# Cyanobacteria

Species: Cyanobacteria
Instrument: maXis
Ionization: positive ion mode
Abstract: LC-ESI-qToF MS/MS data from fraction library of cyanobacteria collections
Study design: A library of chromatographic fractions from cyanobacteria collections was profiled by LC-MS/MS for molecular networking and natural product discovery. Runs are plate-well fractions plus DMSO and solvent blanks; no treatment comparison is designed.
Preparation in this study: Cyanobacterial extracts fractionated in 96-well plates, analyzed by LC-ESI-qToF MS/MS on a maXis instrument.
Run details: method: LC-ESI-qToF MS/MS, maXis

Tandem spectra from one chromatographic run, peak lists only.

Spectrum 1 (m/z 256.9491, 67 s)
92.0219|116
111.0757|120
120.9393|82
134.9550|608
147.1172|80
152.9645|129
164.9286|143
167.1368|78
174.0254|78
176.9495|118
176.9733|82
178.9457|1000
179.1033|78
179.9567|179
198.9305|102
200.9243|82
207.1722|78
212.9416|102
217.1094|102
236.9334|102
255.1165|106
255.1579|82

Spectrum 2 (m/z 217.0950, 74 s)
77.0275|63
97.9935|281
98.9963|64
106.9982|155
107.9939|57
116.0036|131
118.0002|57
134.9562|95
137.0000|1000
137.9995|167
138.9969|88
140.0087|103
140.9917|108
146.0052|471
147.0028|130
148.0046|61
159.0028|73
168.9584|52
176.0065|200
176.0742|67
178.0075|58
178.9424|88

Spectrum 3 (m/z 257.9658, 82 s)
111.1155|66
134.9540|712
135.8906|55
135.9573|99
137.1289|81
149.9382|66
151.9435|59
154.9688|60
166.1577|62
166.9437|56
167.0801|55
169.1757|72
178.9446|1000
179.9585|218
181.9567|58
187.1677|73
190.1636|59
196.9559|274
216.9275|60
217.1181|56
239.0065|60
256.2597|62

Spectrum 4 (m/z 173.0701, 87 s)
92.0162|49
97.9929|1000
106.9979|337
109.0108|49
112.9845|68
116.0028|274
125.0917|55
128.1106|62
129.9376|71
132.0045|166
134.0304|68
136.9993|521
138.0629|69
138.9430|74
140.9498|59
144.9838|82
146.0038|428
158.1151|69
161.9388|52
161.9743|69
166.9542|49

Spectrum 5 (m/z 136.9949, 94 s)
97.9592|66
97.9930|1000
98.9922|72
105.9731|60
106.9991|441
110.0083|82
114.9826|90
116.0027|414
116.9043|53
116.9258|53
120.9764|58
121.0377|63
123.9920|64
133.9450|60
134.9720|53

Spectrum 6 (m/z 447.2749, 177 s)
160.9933|594
216.1082|638
244.9239|594
246.0778|565
250.0088|652
253.1509|652
263.1562|652
269.0132|623
279.1156|682
295.1583|551
299.1345|580
305.1270|710
322.9376|638
361.1249|652
365.0807|565
367.0687|623
381.1196|1000
389.1938|565
390.0817|580
414.0940|594
432.1818|609
445.2429|551

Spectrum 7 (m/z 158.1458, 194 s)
97.9920|1000
98.9915|495
102.0899|235
106.9997|819
108.9921|181
110.0941|206
116.0067|500
116.1052|289
134.9792|235
136.9986|314
141.9796|221
146.0074|225

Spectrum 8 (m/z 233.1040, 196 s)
57.0752|623
107.0826|597
112.9908|545
127.1347|519
128.9478|454
134.0880|506
151.9608|493
158.1515|1000
175.0826|675
183.0686|636
190.0568|545
195.0697|584
198.1145|545
205.1176|480
215.1402|675
217.1007|610
218.1960|584
231.0802|532
231.1342|351
231.2486|506

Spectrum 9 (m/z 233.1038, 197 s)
57.0767|385
83.9455|358
116.9380|578
121.0685|358
134.0304|486
134.9769|394
143.9955|367
149.0234|459
154.9491|394
158.1511|789
163.0755|440
175.0405|404
177.0316|367
184.9574|486
192.1562|560
196.0467|486
198.1144|505
200.0438|413
213.0811|367
231.0858|1000
231.1094|404
231.1380|440

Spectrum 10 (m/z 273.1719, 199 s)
135.1156|522
145.0999|628
152.1129|416
158.9579|743
175.1063|664
183.0734|443
185.1334|443
191.0679|938
203.1016|699
206.1022|495
208.2021|443
211.0493|451
213.1622|646
224.1161|443
231.1728|1000
239.1682|478
241.1099|460
248.1266|584
255.1656|575
256.1720|797
263.0974|469
271.0830|540

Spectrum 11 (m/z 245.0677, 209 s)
101.0007|389
107.9660|398
134.9805|435
150.9707|380
162.1138|398
162.9706|732
164.9697|500
194.0815|509
203.1048|352
204.9852|491
206.9462|408
209.0993|389
212.0714|389
213.0958|482
214.0878|426
215.0587|370
217.1332|370
219.1439|621
221.1225|611
243.0891|380
243.1416|1000
243.2302|482

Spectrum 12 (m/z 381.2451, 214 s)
107.9701|764
151.1082|782
170.1015|800
173.0737|1000
175.1564|746
187.0520|764
231.0339|964
237.1488|836
239.9308|927
242.9308|927
250.1342|909
257.9732|782
260.9646|982
262.8586|764
268.9180|818
297.0998|855
299.9231|746
304.1155|764
331.9844|1000
335.1179|818
339.2149|964
379.2075|746

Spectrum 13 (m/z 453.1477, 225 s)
203.0731|645
217.0216|693
239.1592|564
245.1539|629
299.6852|693
331.2051|581
334.0365|1000
358.2250|790
371.1058|597
375.9297|597
378.7831|581
388.9887|822
389.1418|806
394.8955|613
400.6993|919
409.0617|855
409.1583|677
412.0865|597
422.7898|613
433.2738|645
450.2791|613
451.2291|677

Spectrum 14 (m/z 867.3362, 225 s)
175.0695|53
226.9526|72
390.9776|46
418.8536|44
431.1882|54
437.1919|102
438.2027|62
453.1645|1000
453.9442|45
454.1699|258
455.1653|162
456.1644|90
457.2112|45
540.7382|45
611.7532|51
625.7745|53
672.2451|48
677.3017|54
754.0409|53
787.0349|47
800.3750|46
854.7522|50

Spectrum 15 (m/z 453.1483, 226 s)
127.1145|911
161.1317|732
165.1280|696
197.0875|786
215.1401|928
216.1134|661
221.2229|661
222.1416|661
250.1528|1000
277.2093|928
280.2265|678
301.2065|696
312.0947|857
313.1751|732
313.2033|928
373.1674|714
377.9040|678
377.9582|946
392.8884|786
407.2238|857
425.1993|768
438.4303|893

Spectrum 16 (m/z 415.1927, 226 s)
107.0844|70
117.0680|73
119.0842|1000
120.0842|122
120.9240|89
121.0838|66
129.0676|67
133.0625|64
135.0788|75
136.0356|76
147.0617|60
156.9549|84
157.0996|64
230.9459|78
253.1461|78
287.0311|61
293.1774|64
337.1612|86
337.2014|66
340.8626|73
377.1847|73
390.2338|76

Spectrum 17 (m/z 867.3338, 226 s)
73.0910|61
315.9003|41
402.9254|61
406.4931|39
437.0602|49
437.1854|133
438.1914|67
441.1267|61
451.2507|57
453.1660|1000
453.2647|51
454.1724|254
454.2704|39
455.1696|173
455.2045|80
456.2312|41
600.0872|40
644.0544|43
711.0873|45
752.7674|50
775.6677|39
784.3005|41

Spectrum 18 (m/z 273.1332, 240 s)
105.0695|424
109.0982|407
122.0687|399
132.9956|441
136.0845|526
146.0041|407
154.0769|475
158.9538|407
169.1190|399
171.1128|399
175.0353|475
185.1254|432
191.1065|458
197.9745|492
199.1157|466
203.1186|458
213.1205|636
215.1345|441
231.1355|466
242.1248|483
271.0742|543
271.1295|1000

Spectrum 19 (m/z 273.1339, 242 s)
111.0800|735
111.9670|1000
125.1299|735
129.0496|970
137.1291|809
140.1064|823
143.0834|705
151.0739|838
158.9553|779
159.0843|720
171.1169|735
185.1470|676
196.0914|676
196.9564|897
205.1604|676
212.1525|632
231.1700|705
233.0015|676
237.9648|779
271.0307|676
271.1650|794
271.2831|647

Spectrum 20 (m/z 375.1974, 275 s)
103.0148|494
156.0957|494
211.1040|393
219.0257|472
220.9238|461
251.2715|506
261.1378|449
278.9217|427
280.7030|562
288.9326|427
289.0138|461
289.1559|416
308.9134|528
319.2200|494
327.1924|438
331.1865|393
370.9980|416
373.1779|1000

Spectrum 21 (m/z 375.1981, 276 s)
99.0398|797
117.9159|915
130.0100|881
144.0624|813
149.9798|864
181.0853|729
182.9112|763
218.1048|949
226.9495|813
247.1273|797
256.0648|797
276.9377|915
287.1189|898
304.8516|746
307.1809|848
311.0478|1000
319.1812|746
319.2417|763
334.0728|780
337.0845|830
347.1866|898
373.1099|746

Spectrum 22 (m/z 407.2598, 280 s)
112.8576|519
135.0023|642
140.1428|679
150.0213|543
174.0281|556
201.9033|704
232.9315|494
253.1304|593
253.9259|481
261.9364|815
263.1523|469
317.1364|951
319.1742|630
332.1765|543
332.8770|506
349.1737|469
360.7005|556
368.1707|1000
369.2523|691
371.1633|568
389.1417|506
405.2783|580

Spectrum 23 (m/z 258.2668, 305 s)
109.1001|333
121.0991|427
130.0848|444
134.9557|333
152.9511|385
161.1368|342
172.9688|342
179.0660|368
179.1063|419
179.9627|1000
179.9967|385
183.0700|368
187.1047|393
190.1609|325
203.1467|444
236.9432|333
237.1025|402
237.2313|350
240.2698|350
243.1756|410
256.2637|513
256.3037|376

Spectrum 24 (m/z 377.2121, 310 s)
101.9450|170
125.0183|145
126.0620|174
130.9968|149
159.0843|152
193.0871|152
194.9113|152
226.9556|178
260.8841|145
273.8691|145
283.8970|159
284.2224|141
307.9978|170
315.1969|134
318.2077|167
319.8608|134
329.2446|141
331.1905|152
336.1461|156
361.2336|250
375.2111|1000
375.2511|159

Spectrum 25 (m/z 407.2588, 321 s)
183.0702|621
206.9948|897
254.1385|603
270.1368|759
283.1899|638
293.1333|1000
301.1584|741
327.6503|914
340.3412|776
341.2378|603
343.1524|741
343.2299|690
351.1217|707
364.1298|603
405.1711|552
405.2642|672

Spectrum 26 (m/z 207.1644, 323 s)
97.9930|172
107.0866|186
109.0982|351
110.1027|203
111.0781|186
119.0830|318
133.0999|328
134.9785|213
137.0948|405
141.0683|189
145.0990|165
148.0800|182
149.9679|169
151.9881|155
161.1321|243
163.1518|341
168.0726|152
172.1248|165
189.1633|1000
190.1654|257
196.0555|152
205.0809|162

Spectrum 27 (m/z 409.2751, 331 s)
98.9744|413
141.0017|405
148.9650|364
183.0753|355
209.9402|364
221.9843|339
250.1590|331
276.2291|322
279.1313|388
300.1951|364
325.1579|446
328.9193|438
332.0057|339
339.9150|347
352.2905|471
366.8005|388
368.9881|347
371.1576|1000
372.1655|339
374.2139|339
406.1639|430
406.2617|380

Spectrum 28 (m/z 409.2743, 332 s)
97.9869|540
119.0925|703
163.1442|743
182.0025|594
194.7918|730
215.1402|514
242.8841|500
243.1261|554
279.2246|568
280.2166|689
289.2104|486
309.2042|514
321.3327|486
324.2113|500
329.0713|527
331.0855|486
350.8941|568
371.1862|540
388.8708|514
406.7180|621
407.1810|1000
407.2624|973

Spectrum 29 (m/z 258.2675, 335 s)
109.1003|494
134.9539|922
137.1014|532
153.0892|662
155.9170|546
160.9198|650
168.1008|559
169.9328|779
177.9228|572
183.1160|507
189.1626|598
199.1470|1000
211.2027|650
220.9184|689
232.9226|494
235.0630|494
239.0992|520
240.2664|584
243.1760|740
247.0150|754
256.1607|598
256.2950|572

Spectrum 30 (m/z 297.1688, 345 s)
97.0692|278
135.0767|305
139.0779|268
139.1131|262
149.0251|284
151.1121|294
159.9898|273
171.1008|1000
192.0961|321
207.1337|401
208.9414|278
217.1827|316
219.0991|278
225.2174|273
235.1673|684
237.1494|278
245.9468|262
249.0939|321
257.2462|444
258.2809|492
277.2162|968
278.2333|514

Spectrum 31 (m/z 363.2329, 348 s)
159.1144|301
167.1523|325
174.0990|333
199.0878|455
226.9436|301
245.9492|358
254.1574|382
256.8969|447
286.0306|325
293.2116|447
300.9115|342
304.9767|350
313.2528|406
319.2062|309
321.8931|415
339.9410|480
341.0281|342
345.2386|309
359.1749|350
361.0105|382
361.1514|398
361.2322|1000

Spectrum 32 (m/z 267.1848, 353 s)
95.0577|73
98.9528|77
119.0839|154
123.1184|80
124.1231|67
133.9430|67
137.0571|80
143.0133|75
144.0841|85
150.9444|99
154.0883|75
171.1103|84
173.1288|75
179.1419|1000
180.1546|109
181.1471|72
189.0868|89
191.0818|75
218.1110|78
222.1627|73
231.1187|80
246.9712|77

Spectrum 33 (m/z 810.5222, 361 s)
121.0641|750
132.9931|643
165.0793|714
223.1575|803
226.9434|964
288.9192|678
301.1649|678
328.9302|678
424.8791|1000
455.1318|714
462.9614|661
472.2365|643
498.8875|714
566.7921|946
612.2794|696
636.7255|785
639.3852|643
681.3525|661
698.1216|678
705.9268|643
736.7217|821
752.1392|714

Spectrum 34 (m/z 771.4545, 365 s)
107.9721|511
134.9999|489
206.8826|433
226.9525|1000
308.8926|466
311.2022|444
362.9282|455
363.0441|466
413.3357|466
554.7639|544
631.0581|466
637.8514|533
648.8166|489
684.3436|533
703.9717|444
704.8223|478
725.0346|500
726.8312|444
767.5304|722
768.5464|922
769.3555|444
769.5433|455

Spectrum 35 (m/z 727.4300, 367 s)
133.9820|483
157.0772|451
226.9510|395
230.1210|571
231.1185|439
248.2081|395
288.9194|385
296.9144|418
361.1770|462
367.1745|439
403.2093|462
409.2388|560
436.8109|626
457.1558|439
479.2570|451
530.9244|395
621.0334|462
678.0632|406
705.3881|472
720.7484|395
723.5022|1000
724.4774|483

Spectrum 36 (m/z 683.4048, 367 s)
127.0540|567
158.9613|522
199.0962|1000
222.1328|522
224.9092|597
226.9526|865
227.1235|567
291.2382|656
292.2241|522
320.9975|672
337.1394|552
367.8652|791
376.0415|537
397.1809|761
419.1918|881
468.3307|552
530.9198|582
545.9157|567
679.5101|612
680.3301|627
680.3665|582
681.5091|612

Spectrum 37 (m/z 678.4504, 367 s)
177.0396|647
187.0531|588
199.0934|576
229.1649|647
248.2169|576
291.2299|1000
292.2037|506
335.1251|553
345.1870|576
361.2375|741
401.2203|706
408.8443|612
425.3227|553
511.1346|553
522.8696|541
572.7457|682
608.8667|506
618.0361|529
634.8140|529
658.4396|541
661.4562|776
663.4595|518

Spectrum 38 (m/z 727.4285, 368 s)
129.9895|774
158.9612|925
271.1418|717
313.1293|887
385.2992|944
422.2575|830
432.8510|736
442.0050|792
456.3217|906
479.2496|830
504.8224|811
524.9057|774
551.3373|698
610.7734|736
636.8513|698
643.3676|698
654.7567|962
662.0038|925
662.4238|944
683.7708|774
706.4982|811
725.5009|1000

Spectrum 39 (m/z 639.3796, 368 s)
107.9664|714
171.0996|686
189.0892|600
199.0960|586
249.2030|529
301.1367|1000
312.2037|543
335.1249|600
343.2369|700
361.1729|514
361.2294|800
367.2201|614
371.7308|514
382.7911|529
391.1938|672
418.0146|643
484.8810|643
513.8062|629
524.2994|571
529.1506|786
553.2852|686
567.3136|529

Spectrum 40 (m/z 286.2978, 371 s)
101.0046|476
107.0819|777
111.0820|515
116.9625|524
135.0046|389
173.0317|408
183.0660|369
191.0046|437
194.1146|427
203.0730|417
211.0434|417
220.9270|427
224.9599|359
230.1149|379
235.0201|379
243.1762|408
265.1125|369
268.2948|602
271.1649|389
273.0758|359
284.2224|359
284.2954|1000

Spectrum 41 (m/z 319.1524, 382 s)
129.0677|524
129.9829|447
167.9949|476
185.0956|437
200.0130|719
208.9372|437
240.9803|417
249.9139|359
254.9325|349
264.0443|349
267.0381|369
277.0638|485
279.0552|553
279.9703|349
286.2194|417
287.0909|534
299.1894|388
303.1756|359
316.1873|369
317.1223|1000
317.1777|476
317.2089|621

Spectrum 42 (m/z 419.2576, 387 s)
127.0383|509
135.0139|371
144.0745|371
217.0774|336
225.1721|345
227.1266|397
235.1301|440
241.1842|336
251.1552|414
275.1277|1000
285.2336|405
291.1161|405
299.1687|397
339.2260|414
345.1871|509
350.8869|354
367.1900|561
374.2529|345
388.1688|345
396.6855|362
415.4715|354
417.2187|371

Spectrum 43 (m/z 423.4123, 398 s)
140.1428|821
202.1270|420
220.9332|482
222.9139|411
225.0796|348
228.9633|330
234.1546|500
261.8851|384
287.1598|357
288.9190|1000
313.2038|339
328.8370|375
339.2445|446
346.0754|339
367.1825|339
370.0907|411
377.1543|438
385.1752|402
421.1602|348
421.2316|357
421.2790|562
421.8044|384

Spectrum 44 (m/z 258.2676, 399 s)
97.0299|705
111.0865|577
119.0884|500
160.9958|500
162.9691|551
166.1659|512
168.8192|692
185.0417|564
189.1609|538
190.1669|538
200.0921|679
210.1254|628
214.9189|589
218.1318|820
219.2149|628
227.1090|692
238.0665|615
241.2093|525
243.0925|512
256.1801|564
256.2636|1000
256.3012|628

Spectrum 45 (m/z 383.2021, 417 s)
150.1337|387
173.0949|516
185.1283|494
195.1201|398
205.0808|1000
207.0924|430
217.0923|473
243.0551|591
247.1685|516
305.9617|409
309.2047|441
313.8842|451
317.2002|312
323.2056|387
334.0734|451
366.1537|494
381.1892|548

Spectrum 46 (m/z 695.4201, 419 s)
121.0665|75
165.0029|61
227.1447|61
259.1608|66
277.1434|67
289.9287|73
292.9086|61
323.9107|64
343.2300|67
349.1740|63
355.9685|64
356.9117|98
359.2179|1000
360.2162|165
361.2309|162
362.2497|85
369.2359|82
383.2942|58
412.2888|57
414.9160|75
622.1207|57
693.4057|69

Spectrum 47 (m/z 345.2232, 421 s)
133.0986|465
148.9795|786
149.1302|583
151.0688|524
161.1746|524
173.1284|524
179.1085|691
190.1279|441
225.1627|452
240.2265|524
243.0452|476
281.2101|488
284.2926|596
286.3149|1000
288.9136|488
303.2305|441
324.1572|441
328.1941|429
343.0892|488
343.1729|476
343.2050|774
343.2317|560

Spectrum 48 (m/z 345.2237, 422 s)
133.0987|500
175.1588|593
187.1073|558
195.0557|430
215.0262|407
217.1128|442
218.1252|477
247.8505|593
265.7836|512
280.9899|547
285.8789|465
296.7838|570
303.8825|454
327.1983|1000
327.9274|454
328.2302|419
329.2624|628
335.1138|442
343.2239|756

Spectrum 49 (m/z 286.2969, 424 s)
47.0180|124
80.0242|126
107.0929|129
128.1130|121
129.9874|115
161.1218|121
171.1128|143
176.1008|126
187.1431|121
193.9068|129
204.1439|115
213.1859|118
220.9331|132
227.1717|140
230.9583|132
231.1701|129
232.9439|135
239.1761|129
268.2922|231
269.2273|225
284.2936|269
284.3290|1000

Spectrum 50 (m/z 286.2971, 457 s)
103.0595|436
123.1118|376
133.0999|579
147.1212|414
149.1333|504
157.1109|444
161.1302|586
175.1486|474
187.1486|639
206.9147|406
220.9411|504
225.1423|429
232.0850|421
247.1590|459
266.1672|399
269.2259|1000
270.2311|586
271.2275|557
283.1667|481
284.2930|632
284.3159|421
284.3307|624

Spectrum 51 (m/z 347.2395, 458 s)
119.0817|689
171.9392|607
192.9325|721
208.0673|803
217.1889|689
248.0359|656
299.1964|639
302.9019|721
306.6687|689
316.8744|656
345.0948|951
345.1489|1000
345.1946|672

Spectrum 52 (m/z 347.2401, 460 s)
109.9731|702
160.9274|930
161.1320|702
162.1087|1000
200.1482|965
217.1537|789
221.0426|947
223.0922|825
227.1927|684
230.9311|702
255.9155|737
270.3104|631
273.0531|737
279.0453|720
282.9088|842
286.9135|614
299.1998|947
301.1274|789
305.1802|649
308.8790|807
323.1765|737
345.2390|772

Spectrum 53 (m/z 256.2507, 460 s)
49.9250|741
102.1019|648
195.9121|1000
197.1074|852
201.1660|907
238.2813|815

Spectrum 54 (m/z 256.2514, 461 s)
97.0986|645
121.1017|645
123.1252|710
129.9831|597
133.0968|597
135.1113|645
137.1021|903
148.1067|597
162.1317|645
175.0672|613
176.0747|759
179.1011|693
181.0817|693
186.1427|629
193.0738|1000
198.1990|693
201.1606|774
215.1495|920
220.9453|629
253.1714|613
254.1866|710
254.2564|774

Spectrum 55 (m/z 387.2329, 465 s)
160.8214|483
173.0451|629
221.1122|450
221.1523|506
245.1417|450
258.1621|865
267.1001|595
273.9189|640
277.1767|506
285.1464|607
299.1621|472
300.1682|450
311.2274|539
314.8511|450
330.1197|506
349.1768|629
371.2262|955
384.2849|483
385.1398|831
385.2164|629
385.2442|876
385.2952|1000

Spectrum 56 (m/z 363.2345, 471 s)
124.0875|109
158.9612|136
163.1162|105
194.1285|165
223.1262|258
226.9505|285
231.2093|120
233.1475|105
234.1570|568
235.1228|147
247.1556|147
259.2089|107
261.1478|116
275.1593|1000
276.1647|345
277.2096|129
295.8008|109
299.2167|114
306.2398|114
345.2410|247
361.1051|147
361.2391|198

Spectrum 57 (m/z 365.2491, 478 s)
102.0033|517
158.9605|931
159.1144|494
184.8870|563
220.9063|517
226.9543|862
230.9491|460
233.1534|552
253.0607|460
254.8465|517
263.8857|506
273.1680|667
275.1555|851
276.1632|471
277.1829|517
286.1451|494
287.1021|563
325.2180|494
350.2643|460
351.1739|575
363.1630|1000
363.2848|575

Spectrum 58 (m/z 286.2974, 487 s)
101.0568|169
109.0998|247
111.0775|182
111.1221|134
123.1164|333
133.0996|282
135.1228|102
137.0968|182
137.1362|124
155.1072|105
163.1506|142
164.1495|132
165.1634|121
173.1106|111
179.1836|113
189.1626|596
190.1625|333
193.1566|102
207.1723|1000
208.1711|147
253.2181|155
284.2982|159

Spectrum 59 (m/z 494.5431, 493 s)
133.0712|487
142.0792|487
197.0791|500
220.9261|605
226.9461|658
288.9201|1000
334.8152|566
341.0096|513
371.1362|605
381.2700|552
394.9664|566
409.8146|632
414.9154|618
421.2684|671
424.8943|552
425.2833|487
427.3157|487
452.1433|710
454.9112|539
458.2968|552
491.3285|500
492.3032|579

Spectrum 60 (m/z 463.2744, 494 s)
128.9477|708
153.0865|708
210.1768|677
214.2535|646
248.9329|646
249.1465|631
252.0831|769
298.1777|1000
304.8793|892
344.8244|569
349.8731|723
387.2200|692
415.1708|631
460.3272|662
461.7504|738
